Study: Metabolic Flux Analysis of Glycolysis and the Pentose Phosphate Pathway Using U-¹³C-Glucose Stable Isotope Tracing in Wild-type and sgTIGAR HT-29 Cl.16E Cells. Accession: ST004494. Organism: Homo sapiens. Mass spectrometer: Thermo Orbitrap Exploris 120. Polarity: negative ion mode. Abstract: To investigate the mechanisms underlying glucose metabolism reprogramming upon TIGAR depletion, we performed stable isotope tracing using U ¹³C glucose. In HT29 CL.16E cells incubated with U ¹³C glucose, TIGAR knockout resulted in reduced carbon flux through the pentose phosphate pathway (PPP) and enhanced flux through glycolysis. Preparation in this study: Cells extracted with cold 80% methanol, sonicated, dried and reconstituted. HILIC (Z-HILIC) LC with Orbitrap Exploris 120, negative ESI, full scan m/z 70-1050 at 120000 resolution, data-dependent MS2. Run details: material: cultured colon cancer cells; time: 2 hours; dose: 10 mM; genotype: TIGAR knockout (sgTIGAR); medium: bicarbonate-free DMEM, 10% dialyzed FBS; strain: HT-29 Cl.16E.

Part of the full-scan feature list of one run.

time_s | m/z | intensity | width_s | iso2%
249 | 564.997 | 6.5e5 | 1 | -
249 | 116.929 | 5.3e5 | 2 | -
249 | 543.015 | 4.5e5 | 3 | -
249 | 114.056 | 4.2e5 | 7 | -
249 | 440.029 | 3.2e5 | 3 | -
249 | 587.026 | 2.7e5 | 3 | -
249 | 727.968 | 2.7e5 | 1 | -
249 | 442.133 | 1.1e6 | 1 | -
249 | 424.055 | 6.9e5 | 1 | -
249 | 125.005 | 5.2e5 | 3 | -
249 | 92.034 | 5.1e5 | 8 | -
249 | 430.110 | 4.9e5 | 1 | -
249 | 179.056 | 3.3e5 | 7 | -
249 | 571.052 | 3.1e5 | 1 | -
249 | 298.130 | 2.2e5 | 2 | -
249 | 711.993 | 2.1e5 | 1 | -
249 | 239.077 | 8.5e5 | 1 | -
249 | 442.168 | 6.9e5 | 1 | -
249 | 161.046 | 6.7e5 | 1 | -
249 | 235.037 | 6.6e5 | 1 | -
249 | 311.098 | 5.8e5 | 1 | -
249 | 220.008 | 5.5e5 | 1 | -
249 | 167.066 | 3.0e5 | 1 | -
249 | 181.966 | 2.9e5 | 1 | -
249 | 164.000 | 2.7e5 | 1 | -
249 | 101.024 | 2.6e5 | 1 | -
249 | 146.966 | 2.6e5 | 1 | -
249 | 119.035 | 2.5e5 | 2 | -
249 | 188.021 | 2.1e5 | 2 | -
249 | 259.048 | 1.9e5 | 1 | -
250 | 112.052 | 1.1e6 | 4 | -
250 | 215.040 | 9.2e5 | 1 | -
250 | 241.092 | 5.3e5 | 1 | -
250 | 119.017 | 4.3e5 | 1 | -
250 | 113.024 | 3.8e5 | 1 | -
250 | 71.014 | 2.5e5 | 2 | -
250 | 288.013 | 1.4e6 | 1 | -
250 | 294.068 | 1.1e6 | 1 | -
250 | 780.031 | 1.6e6 | 1 | -
250 | 829.078 | 1.4e6 | 1 | -
250 | 485.003 | 1.0e6 | 1 | -
250 | 198.976 | 1.2e6 | 5 | -
250 | 427.019 | 7.1e5 | 1 | -
251 | 537.017 | 1.7e6 | 7 | -
251 | 551.059 | 1.5e6 | 2 | -
251 | 772.997 | 1.2e6 | 5 | -
251 | 282.976 | 8.7e5 | 7 | -
251 | 137.758 | 4.4e5 | 1 | -
251 | 127.001 | 1.4e6 | 4 | -
251 | 364.979 | 1.2e6 | 4 | -
251 | 76.256 | 7.6e5 | 1 | -
251 | 209.004 | 5.8e5 | 2 | -
251 | 469.050 | 1.4e6 | 2 | -
251 | 528.984 | 1.1e6 | 3 | -
251 | 96.757 | 9.3e5 | 3 | -
251 | 669.106 | 8.1e5 | 2 | -
251 | 308.031 | 7.4e5 | 2 | -
251 | 373.010 | 1.9e6 | 5 | -
251 | 619.019 | 1.9e6 | 4 | -
251 | 1043.552 | 1.5e6 | 2 | -
251 | 1020.084 | 1.4e6 | 3 | -
251 | 291.007 | 1.4e6 | 9 | -
251 | 124.002 | 1.0e6 | 8 | -
251 | 117.258 | 4.9e5 | 2 | -
252 | 118.970 | 1.3e6 | 5 | -
252 | 610.988 | 9.4e5 | 5 | -
252 | 306.021 | 8.0e5 | 2 | -
252 | 142.019 | 6.9e5 | 4 | -
252 | 701.022 | 1.7e6 | 8 | -
252 | 857.082 | 1.2e6 | 3 | -
252 | 76.256 | 8.9e5 | 3 | -
252 | 203.074 | 1.4e6 | 5 | -
252 | 692.991 | 9.1e5 | 4 | -
252 | 178.761 | 6.4e5 | 4 | -
253 | 106.784 | 1.5e6 | 8 | -
253 | 365.063 | 1.3e6 | 4 | -
253 | 606.878 | 9.3e5 | 6 | -
253 | 88.672 | 9.1e5 | 9 | -
253 | 798.021 | 8.2e5 | 2 | -
253 | 472.037 | 1.4e6 | 5 | -
253 | 137.759 | 6.9e5 | 8 | -
253 | 977.318 | 7.4e5 | 2 | -
253 | 446.982 | 8.2e5 | 3 | -
254 | 455.014 | 1.2e6 | 7 | -
254 | 703.020 | 6.6e5 | 2 | -
254 | 698.023 | 8.7e5 | 4 | -
254 | 97.784 | 6.9e5 | 5 | -
254 | 469.012 | 1.2e6 | 9 | -
254 | 606.886 | 1.1e6 | 7 | -
254 | 552.050 | 8.4e5 | 7 | -
254 | 634.056 | 7.7e5 | 6 | -
254 | 879.072 | 6.3e5 | 2 | -
254 | 977.348 | 5.3e5 | 3 | -
255 | 986.012 | 1.5e6 | 6 | -
255 | 932.528 | 1.3e6 | 6 | -
255 | 809.022 | 9.8e5 | 3 | -
255 | 365.031 | 5.5e5 | 2 | -
255 | 551.004 | 1.9e6 | 4 | -
255 | 76.256 | 6.5e5 | 4 | -
256 | 714.997 | 1.5e6 | 3 | -
256 | 974.030 | 1.2e6 | 2 | -
256 | 1003.553 | 8.4e5 | 4 | -
256 | 551.058 | 1.9e6 | 4 | -
256 | 1014.531 | 1.5e6 | 5 | -
256 | 882.053 | 1.3e6 | 5 | -
256 | 117.258 | 6.8e5 | 4 | -
256 | 283.029 | 7.9e5 | 11 | -
256 | 201.057 | 6.7e5 | 2 | -
257 | 932.027 | 1.9e6 | 6 | -
257 | 1015.031 | 8.7e5 | 1 | -
257 | 288.008 | 6.9e5 | 2 | -
257 | 554.040 | 1.6e6 | 7 | -
257 | 962.552 | 6.4e5 | 1 | -
257 | 633.001 | 1.4e6 | 5 | -
257 | 79.561 | 1.4e6 | 4 | -
257 | 740.003 | 1.3e6 | 16 | -
257 | 223.027 | 1.2e6 | 3 | -
257 | 387.048 | 7.0e5 | 5 | -
257 | 263.012 | 5.8e5 | 2 | -
257 | 961.080 | 5.8e5 | 3 | -
258 | 390.034 | 1.0e6 | 9 | -
258 | 904.009 | 1.6e6 | 8 | -
258 | 895.018 | 6.4e5 | 3 | -
258 | 879.070 | 5.1e5 | 2 | -
258 | 551.060 | 1.5e6 | 3 | -
258 | 928.043 | 9.8e5 | 3 | -
258 | 765.040 | 7.9e5 | 1 | -
258 | 305.012 | 1.8e6 | 6 | -
258 | 846.040 | 1.4e6 | 2 | -
258 | 272.019 | 1.4e6 | 2 | -
258 | 76.256 | 6.1e5 | 3 | -
259 | 850.023 | 9.6e5 | 6 | -
259 | 1010.044 | 6.6e5 | 2 | -
259 | 636.009 | 5.1e5 | 3 | -
260 | 305.014 | 1.8e6 | 5 | -
260 | 223.013 | 8.8e5 | 3 | -
260 | 551.004 | 1.1e6 | 4 | -
260 | 903.507 | 8.7e5 | 6 | -
260 | 985.510 | 6.8e5 | 6 | -
260 | 974.031 | 6.0e5 | 3 | -
260 | 263.012 | 5.9e5 | 8 | -
260 | 365.032 | 5.5e5 | 8 | -
260 | 241.093 | 6.1e5 | 4 | -
260 | 119.054 | 3.5e5 | 5 | -
260 | 282.976 | 3.9e5 | 4 | -
261 | 305.039 | 6.6e5 | 3 | -
261 | 862.505 | 5.5e5 | 4 | -
261 | 99.006 | 5.5e5 | 3 | -
261 | 1015.033 | 7.6e5 | 4 | -
261 | 809.022 | 4.7e5 | 3 | -
261 | 118.970 | 4.6e5 | 4 | -
261 | 987.015 | 3.9e5 | 4 | -
261 | 509.022 | 1.7e6 | 15 | -
261 | 822.006 | 1.3e6 | 15 | -
261 | 130.087 | 4.8e5 | 25 | -
261 | 961.001 | 4.0e5 | 2 | -
261 | 76.256 | 3.8e5 | 2 | -
261 | 82.003 | 2.8e5 | 1 | -
262 | 447.035 | 7.5e5 | 11 | -
262 | 117.258 | 2.6e5 | 3 | -
262 | 141.013 | 1.7e6 | 2 | -
262 | 813.015 | 1.3e6 | 18 | -
262 | 427.019 | 1.2e6 | 16 | -
262 | 1026.010 | 1.1e6 | 5 | -
262 | 217.003 | 5.3e5 | 1 | -
262 | 862.004 | 8.3e5 | 7 | -
262 | 944.509 | 6.6e5 | 3 | -
262 | 1026.511 | 5.7e5 | 3 | -
262 | 855.000 | 2.2e5 | 2 | -
263 | 492.990 | 1.8e6 | 11 | -
263 | 591.025 | 7.9e5 | 10 | -
263 | 483.133 | 3.8e5 | 2 | -
263 | 320.997 | 3.7e5 | 6 | -
263 | 741.005 | 3.3e5 | 2 | -
263 | 82.112 | 1.9e5 | 5 | -
263 | 345.015 | 1.6e6 | 6 | -
263 | 423.112 | 1.5e6 | 3 | -
263 | 944.006 | 1.3e6 | 5 | -
263 | 201.057 | 2.5e5 | 2 | -
263 | 733.011 | 2.2e5 | 4 | -
263 | 485.003 | 1.1e6 | 9 | -
263 | 780.001 | 6.8e5 | 4 | -
263 | 1031.024 | 4.4e5 | 2 | -
263 | 659.001 | 3.6e5 | 3 | -
263 | 821.505 | 6.7e5 | 4 | -
263 | 956.489 | 4.5e5 | 4 | -
263 | 134.047 | 3.6e5 | 11 | -
264 | 832.983 | 8.6e5 | 4 | -
264 | 996.989 | 5.0e5 | 4 | -
264 | 915.488 | 5.0e5 | 2 | -
264 | 783.026 | 2.6e5 | 4 | -
264 | 882.052 | 1.9e5 | 2 | -
264 | 873.985 | 8.7e5 | 5 | -
264 | 1008.970 | 6.6e5 | 9 | -
264 | 74.025 | 6.6e5 | 2 | -
264 | 611.041 | 2.7e5 | 2 | -
264 | 606.891 | 2.1e5 | 2 | -
264 | 955.988 | 6.3e5 | 5 | -
264 | 149.045 | 2.5e5 | 2 | -
265 | 967.968 | 4.8e5 | 4 | -
